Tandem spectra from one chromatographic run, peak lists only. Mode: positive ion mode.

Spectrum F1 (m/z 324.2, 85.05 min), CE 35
- 268.1 100
- 212.1 3

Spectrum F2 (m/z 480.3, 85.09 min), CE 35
- 339.3 100
- 462.1 8

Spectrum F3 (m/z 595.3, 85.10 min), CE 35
- 335.3 100
- 577.3 33
- 576.7 23
- 559.3 13
- 425.2 10
- 317.4 8
- 497.6 8
- 399.3 8
- 479.2 6
- 521.1 6
- 423.1 5
- 309.2 5
- 563.2 5
- 277.1 4
- 316.5 4
- 560.7 4
- 417.8 4
- 537.5 3
- 407.5 3
- 490.5 3
- 496.7 3
- 424.2 3
- 473.3 3
- 243.3 3
- 349.5 3
- 533.5 3
- 265.2 3
- 535.2 3

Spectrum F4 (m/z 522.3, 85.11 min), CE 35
- 337.2 100
- 504.4 56
- 503.4 35
- 184.0 15
- 185.1 9
- 186.1 5
- 448.3 3
- 350.7 3
- 420.4 2

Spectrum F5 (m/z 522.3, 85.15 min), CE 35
- 337.3 100
- 504.3 55
- 503.4 38
- 184.1 25
- 184.9 7
- 476.1 4
- 256.1 2
- 379.0 2

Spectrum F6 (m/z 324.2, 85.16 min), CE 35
- 268.1 100
- 212.0 3

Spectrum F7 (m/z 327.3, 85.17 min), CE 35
- 310.2 100
- 282.1 8
- 250.1 6
- 214.1 4
- 292.2 4
- 228.2 4
- 129.9 3
- 200.0 3
- 311.2 3
- 156.0 3
- 154.9 2
- 96.9 2
- 112.0 2

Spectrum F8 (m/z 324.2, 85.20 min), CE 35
- 268.1 100
- 212.1 3
- 306.2 2

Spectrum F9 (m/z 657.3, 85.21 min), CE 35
- 511.3 100
- 639.3 70
- 275.1 63
- 638.4 47
- 493.4 47
- 495.4 42
- 516.3 39
- 291.2 32
- 515.4 28
- 640.4 25
- 204.0 23
- 220.1 16
- 437.4 13
- 624.6 9
- 494.8 9
- 454.1 8
- 477.4 7
- 559.2 7
- 203.0 7
- 219.2 5
- 599.4 5
- 621.2 5
- 597.6 4
- 553.3 4
- 276.3 4
- 539.9 4
- 496.2 3
- 308.3 3

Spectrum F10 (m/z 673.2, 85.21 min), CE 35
- 641.2 100
- 291.3 59
- 511.2 51
- 655.4 46
- 654.3 45
- 586.2 44
- 595.3 30
- 637.2 28
- 629.4 27
- 509.2 27
- 613.4 21
- 645.6 21
- 522.4 20
- 615.6 19
- 220.0 19
- 623.4 17
- 575.5 17
- 656.3 17
- 574.0 17
- 395.2 16
- 630.4 16
- 493.5 15
- 492.3 15
- 583.1 14
- 569.6 14
- 397.5 14
- 437.3 14
- 527.2 13

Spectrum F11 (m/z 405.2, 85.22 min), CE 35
- 387.2 100
- 233.1 35
- 307.3 34
- 155.0 19
- 215.2 17
- 369.3 13
- 341.4 7
- 173.0 5
- 319.5 5
- 351.3 4
- 342.3 4
- 345.4 4
- 235.3 3
- 135.0 3
- 273.3 3
- 333.3 3
- 186.9 3
- 317.3 3
- 349.3 3
- 149.0 3
- 356.2 3
- 396.2 3
- 139.2 3
- 347.1 3
- 219.2 3
- 330.4 2
- 259.1 2
- 287.2 2

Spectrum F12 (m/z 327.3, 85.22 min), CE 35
- 310.2 100
- 282.2 7
- 292.1 5
- 228.1 4
- 214.1 3
- 297.0 3
- 250.2 3
- 311.1 3
- 110.2 3
- 129.9 3
- 249.3 3
- 300.3 3
- 155.0 2
- 155.9 2

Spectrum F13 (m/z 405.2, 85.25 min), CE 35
- 387.2 100
- 307.1 26
- 215.1 22
- 233.1 18
- 369.3 14
- 345.3 8
- 155.0 6
- 375.4 4
- 173.0 4
- 319.3 3
- 336.8 3
- 359.5 3
- 329.3 3
- 388.2 3
- 341.5 3
- 347.3 3
- 136.9 3
- 346.4 2
- 349.2 2
- 356.3 2
- 227.1 2
- 289.2 2

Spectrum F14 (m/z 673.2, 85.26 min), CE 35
- 655.2 100
- 640.4 45
- 654.2 44
- 641.3 32
- 511.1 27
- 612.1 25
- 527.5 23
- 601.5 20
- 575.4 19
- 656.2 18
- 629.0 18
- 595.5 17
- 630.1 17
- 613.5 14
- 509.5 14
- 455.5 13
- 291.1 13
- 663.6 12
- 585.3 12
- 211.3 11
- 532.0 11
- 375.4 10
- 625.2 10
- 440.1 10
- 412.7 9
- 626.5 9
- 535.7 9
- 637.2 9

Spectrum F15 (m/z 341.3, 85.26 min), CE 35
- 325.2 100
- 221.1 10
- 307.2 9
- 263.1 6
- 301.3 4
- 163.0 3
- 247.2 3
- 135.0 2
- 249.3 2
- 108.9 2

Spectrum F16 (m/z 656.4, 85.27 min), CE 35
- 511.3 100
- 639.3 88
- 516.4 64
- 515.4 59
- 275.2 58
- 638.4 53
- 493.4 48
- 291.2 36
- 495.4 36
- 437.3 31
- 220.2 21
- 204.2 18
- 640.1 12
- 559.5 11
- 219.0 10
- 203.1 7
- 596.5 6
- 454.4 6
- 579.3 5
- 492.8 5
- 625.3 5
- 513.0 5
- 276.2 5
- 494.3 5
- 599.5 5
- 613.5 5
- 640.8 4
- 602.9 4

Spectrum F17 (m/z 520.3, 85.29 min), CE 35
- 502.4 100
- 183.9 46

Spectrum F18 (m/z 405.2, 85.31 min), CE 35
- 387.2 100
- 233.2 31
- 307.3 23
- 369.3 21
- 215.2 13
- 154.8 7
- 345.3 5
- 361.3 5
- 319.4 4
- 341.2 4
- 356.2 4
- 173.0 3
- 374.1 3
- 205.0 3
- 313.2 3
- 364.2 3
- 315.3 3
- 146.9 3
- 203.3 2
- 331.1 2
- 351.2 2
- 333.2 2
- 359.5 2
- 354.9 2

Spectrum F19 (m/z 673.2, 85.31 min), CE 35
- 655.4 100
- 641.3 72
- 654.5 60
- 527.4 56
- 511.3 39
- 557.1 36
- 636.5 33
- 637.4 25
- 509.4 23
- 629.3 23
- 291.1 20
- 595.6 17
- 575.4 15
- 422.6 14
- 387.1 12
- 613.2 12
- 220.3 12
- 653.0 11
- 645.5 11
- 601.2 11
- 555.1 10
- 375.5 10
- 415.2 10
- 443.3 9
- 485.4 9
- 596.3 9
- 627.2 9
- 656.6 8

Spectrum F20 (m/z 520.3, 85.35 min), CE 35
- 502.3 100
- 184.0 45

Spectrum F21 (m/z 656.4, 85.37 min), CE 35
- 511.3 100
- 275.2 58
- 639.5 56
- 515.4 55
- 495.4 50
- 638.5 48
- 516.3 46
- 291.2 42
- 493.3 41
- 204.1 28
- 640.4 27
- 220.0 23
- 203.2 23
- 437.0 14
- 219.1 9
- 477.3 9
- 641.5 7
- 512.4 6
- 559.2 6
- 437.9 5
- 421.3 5
- 607.8 5
- 541.2 4
- 454.3 4
- 295.4 4
- 281.6 4
- 629.4 4
- 624.7 4

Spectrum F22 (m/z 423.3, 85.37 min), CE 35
- 405.2 100
- 387.2 64
- 369.4 22
- 357.3 7
- 321.1 7
- 345.1 7
- 297.1 6
- 261.1 6
- 285.4 5
- 335.2 5
- 365.2 5
- 279.4 5
- 250.9 5
- 351.4 5
- 307.0 5
- 323.8 5
- 341.2 4
- 333.1 4
- 243.3 4
- 284.3 4
- 149.1 4
- 377.2 4
- 339.3 4
- 303.1 4
- 325.0 4
- 289.1 3
- 349.2 3
- 253.2 3

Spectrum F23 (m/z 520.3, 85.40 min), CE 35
- 502.4 100
- 184.0 42

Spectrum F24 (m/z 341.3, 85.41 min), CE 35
- 323.2 100
- 247.2 7
- 134.9 6
- 231.1 5
- 121.0 4
- 305.2 3
- 299.1 3
- 149.0 3
- 245.2 3
- 173.1 2
- 187.1 2
- 109.1 2
- 217.1 2
- 259.2 2

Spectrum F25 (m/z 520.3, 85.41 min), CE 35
- 503.3 100
- 184.0 33
- 185.0 8

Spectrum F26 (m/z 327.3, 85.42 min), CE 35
- 310.2 100
- 282.1 10
- 250.1 7
- 309.6 6
- 292.2 6
- 214.1 5
- 129.9 5
- 228.2 4
- 156.0 4
- 129.0 3
- 249.2 3
- 297.1 3
- 143.2 3
- 110.9 2
- 213.1 2
- 155.0 2
- 227.0 2
- 96.9 2
- 311.0 2

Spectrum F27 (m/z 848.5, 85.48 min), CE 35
- 489.4 100
- 633.5 26
- 830.0 24
- 812.5 23
- 651.1 13
- 597.5 11
- 507.3 11
- 773.2 10
- 802.2 10
- 308.2 9
- 816.3 9
- 496.2 9
- 519.5 9
- 397.3 8
- 717.0 8
- 263.3 8
- 615.6 8
- 686.4 8
- 699.6 7
- 637.4 7
- 650.4 7
- 331.2 7
- 301.3 7
- 444.1 6
- 785.5 6
- 789.7 6
- 351.4 6
- 839.0 6

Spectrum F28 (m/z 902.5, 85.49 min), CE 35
- 884.5 100
- 594.6 80
- 543.6 62
- 844.6 60
- 437.1 52
- 864.5 50
- 579.2 48
- 782.8 47
- 638.6 46
- 541.8 41
- 538.5 37
- 667.0 36
- 660.6 35
- 642.6 35
- 683.6 34
- 828.4 34
- 804.3 32
- 775.4 30
- 838.5 29
- 856.2 28
- 606.6 27
- 669.7 25
- 453.8 25
- 865.1 23
- 565.8 21
- 258.3 18
- 462.4 14
- 536.3 12

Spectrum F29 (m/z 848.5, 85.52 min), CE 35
- 489.4 100
- 633.3 38
- 830.5 35
- 812.8 22
- 706.4 19
- 803.8 16
- 471.4 13
- 507.4 13
- 651.5 12
- 461.3 11
- 686.6 11
- 561.4 10
- 397.4 10
- 704.3 9
- 402.5 9
- 491.2 8
- 694.7 8
- 373.3 8
- 795.4 8
- 634.4 8
- 731.6 7
- 290.0 7
- 792.3 7
- 665.5 6
- 415.4 6
- 404.3 6
- 668.6 6
- 813.5 6

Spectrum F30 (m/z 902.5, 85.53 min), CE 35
- 884.3 100
- 811.8 56
- 455.3 50
- 559.7 48
- 887.4 46
- 568.5 43
- 883.5 40
- 752.0 33
- 501.8 31
- 842.5 27
- 531.5 26
- 616.2 24
- 361.2 24
- 420.2 24
- 826.4 21
- 804.6 21
- 884.9 20
- 748.0 19
- 856.6 16
- 757.9 15
- 490.6 12

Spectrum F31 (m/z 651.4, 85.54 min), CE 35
- 633.3 100
- 615.4 23
- 337.4 16
- 227.1 12
- 591.2 12
- 325.3 9
- 489.4 9
- 553.5 9
- 245.1 8
- 371.2 8
- 474.5 8
- 351.2 7
- 624.3 7
- 387.4 6
- 335.1 6
- 570.2 6
- 443.5 6
- 368.9 6
- 527.6 6
- 493.4 6
- 415.2 5
- 517.7 5
- 414.2 5
- 593.5 5
- 597.4 5
- 619.5 5
- 452.1 5
- 587.7 5

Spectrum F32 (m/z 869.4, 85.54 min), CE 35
- 697.4 100
- 850.7 43
- 806.8 30
- 689.3 27
- 517.2 22
- 591.3 21
- 764.3 17
- 631.3 16
- 708.6 16
- 639.3 15
- 695.6 14
- 851.9 13
- 707.5 13
- 519.1 12
- 597.1 12
- 371.9 12
- 643.3 11
- 675.1 10
- 453.2 10
- 706.3 9
- 329.4 9
- 704.7 8
- 748.8 7
- 499.8 7
- 773.2 7
- 705.6 7
- 459.5 6
- 630.5 6

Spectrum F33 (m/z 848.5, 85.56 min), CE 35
- 489.4 100
- 830.4 47
- 633.3 41
- 829.7 20
- 650.9 20
- 795.3 18
- 757.9 15
- 812.9 15
- 636.8 10
- 597.6 9
- 651.7 9
- 471.1 8
- 676.6 7
- 335.7 7
- 435.1 7
- 750.7 6
- 801.8 6
- 731.0 6
- 803.7 5
- 261.1 5
- 787.8 5
- 707.4 5
- 665.3 5
- 635.4 5
- 685.1 5
- 325.2 5
- 433.4 4
- 427.3 4

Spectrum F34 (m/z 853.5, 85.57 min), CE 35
- 681.3 100
- 575.3 32
- 691.5 13
- 682.4 8
- 690.2 3
- 519.3 3

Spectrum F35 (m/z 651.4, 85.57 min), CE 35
- 633.3 100
- 337.3 20
- 507.3 13
- 615.5 12
- 489.4 12
- 323.3 9
- 619.5 9
- 465.3 9
- 245.2 8
- 553.4 7
- 505.3 7
- 609.7 6
- 351.2 6
- 588.3 6
- 591.5 5
- 634.2 5
- 227.0 5
- 353.3 5
- 604.6 5
- 597.5 5
- 608.5 5
- 612.8 4
- 635.5 4
- 487.5 4
- 579.6 4
- 369.3 4
- 261.1 4
- 396.5 4

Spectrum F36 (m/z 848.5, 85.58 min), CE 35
- 490.4 100
- 831.4 74
- 687.3 60
- 489.3 55
- 830.6 44
- 634.7 36
- 666.3 35
- 633.0 34
- 686.7 32
- 813.9 31
- 747.3 31
- 777.2 23
- 634.0 22
- 676.8 22
- 508.5 21
- 623.1 21
- 540.5 19
- 751.6 17
- 789.2 16
- 803.3 14
- 794.3 14
- 308.2 13
- 519.4 13
- 313.2 13
- 619.3 12
- 507.3 12
- 757.0 12
- 795.4 12

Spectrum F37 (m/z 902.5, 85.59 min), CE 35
- 820.5 100
- 550.3 98
- 856.3 95
- 593.4 89
- 676.6 85
- 517.3 82
- 605.3 78
- 885.8 76
- 497.0 76
- 842.9 71
- 656.5 65
- 884.3 63
- 721.9 63
- 803.3 61
- 474.1 54
- 858.8 54
- 624.5 47
- 788.3 47
- 307.1 45
- 630.3 41
- 740.5 41
- 564.2 32
- 476.4 32
- 848.0 28
- 730.3 27
- 859.4 26
- 299.1 25
- 756.8 21

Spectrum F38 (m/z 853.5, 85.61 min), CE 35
- 681.4 100
- 575.3 24
- 691.4 12
- 682.4 7
- 519.4 4
- 576.4 3
- 690.8 3
- 689.6 2
- 413.1 2

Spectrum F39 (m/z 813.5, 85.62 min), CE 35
- 795.1 100
- 715.3 46
- 637.6 25
- 727.3 23
- 533.1 17
- 697.2 16
- 607.4 15
- 759.3 13
- 520.5 13
- 683.6 13
- 425.1 12
- 625.3 12
- 519.7 11
- 753.6 9
- 752.4 9
- 516.1 9
- 619.1 9
- 491.3 9
- 465.4 8
- 629.6 8
- 512.7 8
- 503.6 8
- 642.0 8
- 670.8 8
- 369.2 8
- 553.3 8
- 777.0 8
- 795.8 8

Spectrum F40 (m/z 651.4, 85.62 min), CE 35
- 633.4 100
- 337.3 17
- 615.5 16
- 461.3 16
- 553.4 15
- 597.4 14
- 315.1 11
- 371.3 8
- 487.6 8
- 479.3 7
- 507.1 7
- 526.9 7
- 605.3 7
- 353.2 6
- 608.4 6
- 593.3 6
- 421.5 6
- 531.3 6
- 609.7 6
- 549.9 6
- 369.2 6
- 335.3 6
- 373.2 5
- 533.5 5
- 471.4 5
- 425.5 5
- 545.3 5
- 465.4 5

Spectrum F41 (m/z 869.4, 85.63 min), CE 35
- 697.4 100
- 850.9 50
- 707.0 22
- 591.3 20
- 833.4 19
- 608.6 18
- 809.7 18
- 665.4 15
- 779.0 12
- 725.0 12
- 713.5 11
- 406.0 11
- 851.6 11
- 587.9 11
- 428.2 10
- 521.1 10
- 609.6 10
- 677.0 10
- 535.6 9
- 696.7 9
- 397.0 9
- 837.4 8
- 545.4 7
- 801.1 7
- 597.4 7
- 603.7 7
- 510.2 7
- 284.5 7

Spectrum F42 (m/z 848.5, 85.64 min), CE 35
- 490.3 100
- 489.4 100
- 634.5 65
- 508.4 56
- 687.4 53
- 830.9 52
- 623.7 47
- 789.4 40
- 751.4 40
- 633.2 37
- 507.4 37
- 659.6 34
- 663.5 34
- 677.6 34
- 730.5 33
- 597.1 32
- 503.2 30
- 813.2 28
- 334.9 26
- 809.1 23
- 772.0 22
- 394.9 22
- 799.5 22
- 630.4 22
- 761.5 21
- 693.0 21
- 666.4 18
- 777.7 18

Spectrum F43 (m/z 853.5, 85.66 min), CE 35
- 681.4 100
- 575.3 31
- 691.3 11
- 682.4 9
- 413.3 3
- 690.3 2
- 519.4 2

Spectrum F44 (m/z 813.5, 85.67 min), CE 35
- 795.4 100
- 679.1 28
- 714.9 27
- 730.8 24
- 751.6 22
- 629.1 19
- 638.5 17
- 505.4 14
- 609.5 13
- 537.3 11
- 593.4 11
- 454.3 10
- 667.5 10
- 713.5 9
- 714.3 9
- 631.2 9
- 655.2 9
- 437.0 8
- 662.8 8
- 461.0 7
- 507.3 7
- 709.2 7
- 491.1 7
- 515.9 7
- 720.8 7
- 339.1 7
- 337.2 7
- 309.2 6

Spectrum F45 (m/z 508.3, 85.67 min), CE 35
- 490.4 100
- 184.0 34
- 388.4 29
- 389.5 8
- 450.4 2

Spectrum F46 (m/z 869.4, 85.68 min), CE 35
- 697.3 100
- 850.9 66
- 591.4 63
- 788.9 27
- 851.6 26
- 833.3 19
- 706.7 19
- 707.4 18
- 852.4 18
- 613.1 16
- 316.4 11
- 490.6 11
- 634.7 10
- 808.4 10
- 511.5 10
- 737.7 10
- 819.3 9
- 607.5 9
- 715.5 9
- 637.4 9
- 840.7 8
- 383.3 8
- 780.7 8
- 442.4 7
- 800.7 7
- 769.5 7
- 823.6 7
- 765.3 6

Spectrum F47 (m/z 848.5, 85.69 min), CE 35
- 490.4 100
- 751.5 68
- 831.5 68
- 634.4 57
- 471.2 38
- 813.2 37
- 687.4 28
- 769.3 27
- 805.3 26
- 825.8 23
- 290.2 19
- 676.3 18
- 701.0 17
- 539.3 17
- 747.7 16
- 621.1 16
- 489.3 16
- 551.3 16
- 577.7 16
- 830.8 15
- 791.2 14
- 391.4 14
- 297.2 14
- 565.2 14
- 789.3 12
- 663.6 12
- 651.3 12
- 383.2 11

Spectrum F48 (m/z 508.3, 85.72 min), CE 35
- 490.3 100
- 184.0 35
- 388.6 21
- 389.5 3
- 508.5 2

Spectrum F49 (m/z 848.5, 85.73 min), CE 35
- 831.3 100
- 490.5 93
- 687.5 74
- 813.1 52
- 830.5 47
- 634.3 43
- 537.5 28
- 677.5 26
- 507.4 26
- 789.5 25
- 633.3 24
- 353.1 24
- 508.7 23
- 471.5 22
- 621.2 21
- 652.5 20
- 751.7 19
- 731.9 19
- 686.5 19
- 709.7 19
- 452.3 18
- 540.3 18
- 533.2 17
- 707.5 17
- 429.2 17
- 335.0 16
- 309.2 15
- 629.9 15

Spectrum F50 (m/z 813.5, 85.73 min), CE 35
- 795.0 100
- 731.9 79
- 795.6 71
- 608.1 52
- 796.3 43
- 640.8 41
- 777.4 40
- 577.3 36
- 593.5 35
- 393.0 34
- 739.7 34
- 735.7 33
- 715.3 30
- 752.5 30
- 591.4 29
- 487.5 28
- 775.0 25
- 404.2 23
- 695.3 23
- 800.3 23
- 672.5 22
- 583.5 21
- 748.6 21
- 461.4 20
- 376.4 20
- 756.4 18
- 769.7 15
- 420.3 15

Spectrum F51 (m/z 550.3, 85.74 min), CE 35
- 532.2 100
- 391.3 8
- 451.4 4
- 514.2 4
- 409.3 3

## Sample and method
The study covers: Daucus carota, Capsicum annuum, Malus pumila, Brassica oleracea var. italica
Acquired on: LTQ-FT (Thermo Fisher Scientific)
Sample: isolate: KDRI2022_SE62_KP002; tissue: stalk and floret; organism: Brassica oleracea var. italica
Data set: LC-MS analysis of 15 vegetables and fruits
